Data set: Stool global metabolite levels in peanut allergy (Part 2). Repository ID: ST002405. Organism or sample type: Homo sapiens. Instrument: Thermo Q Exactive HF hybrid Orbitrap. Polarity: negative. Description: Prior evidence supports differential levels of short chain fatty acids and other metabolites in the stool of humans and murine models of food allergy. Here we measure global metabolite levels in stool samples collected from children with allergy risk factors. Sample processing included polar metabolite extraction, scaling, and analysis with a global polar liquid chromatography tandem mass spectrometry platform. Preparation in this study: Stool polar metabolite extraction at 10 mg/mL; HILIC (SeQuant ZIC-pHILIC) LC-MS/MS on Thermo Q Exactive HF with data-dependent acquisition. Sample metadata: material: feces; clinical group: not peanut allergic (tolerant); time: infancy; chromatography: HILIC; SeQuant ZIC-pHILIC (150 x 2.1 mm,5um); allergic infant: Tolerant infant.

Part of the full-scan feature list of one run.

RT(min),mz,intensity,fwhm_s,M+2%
17.10,549.0710,4.1e4,16,-
17.12,101.0234,6.4e4,27,-
17.12,96.9763,3.8e4,22,-
17.14,136.0760,2.2e5,44,-
17.20,89.0084,5.6e4,13,-
17.23,143.0707,5.7e4,95,-
17.25,131.0819,4.0e4,5,-
17.27,89.0387,5.7e4,9,-
17.31,249.1454,6.3e4,20,-
17.33,89.0078,4.9e4,6,-
17.35,134.9604,6.3e4,146,-
17.35,320.0619,5.7e4,14,-
17.42,74.9927,7.3e4,131,-
17.42,91.0388,5.9e4,13,-
17.42,94.9919,4.6e4,57,-
17.44,121.0287,1.7e5,9,-
17.44,115.0756,1.1e5,131,-
17.44,96.9764,4.4e4,8,-
17.48,89.0386,5.9e4,10,-
17.48,105.9350,4.2e4,26,-
17.50,101.0598,7.2e4,110,-
17.57,94.9631,3.9e4,11,-
17.59,89.0084,5.9e4,11,-
17.63,171.0745,3.8e4,26,-
17.66,96.9764,5.0e4,31,-
17.70,105.9350,5.0e4,29,-
17.72,101.0234,6.9e4,20,-
17.72,89.0383,6.4e4,14,-
17.72,194.9053,4.9e4,85,-
17.72,94.9960,3.9e4,18,-
17.77,102.0550,1.3e5,179,-
17.77,91.0389,6.4e4,45,-
17.77,89.0080,6.0e4,10,-
17.88,98.0237,3.8e4,30,-
17.90,93.0004,4.6e4,11,-
17.90,94.9626,4.1e4,8,-
17.92,143.1071,1.6e5,59,-
17.92,116.9277,1.3e5,52,-
17.94,143.0707,5.4e4,64,-
17.96,101.0234,5.4e4,12,-
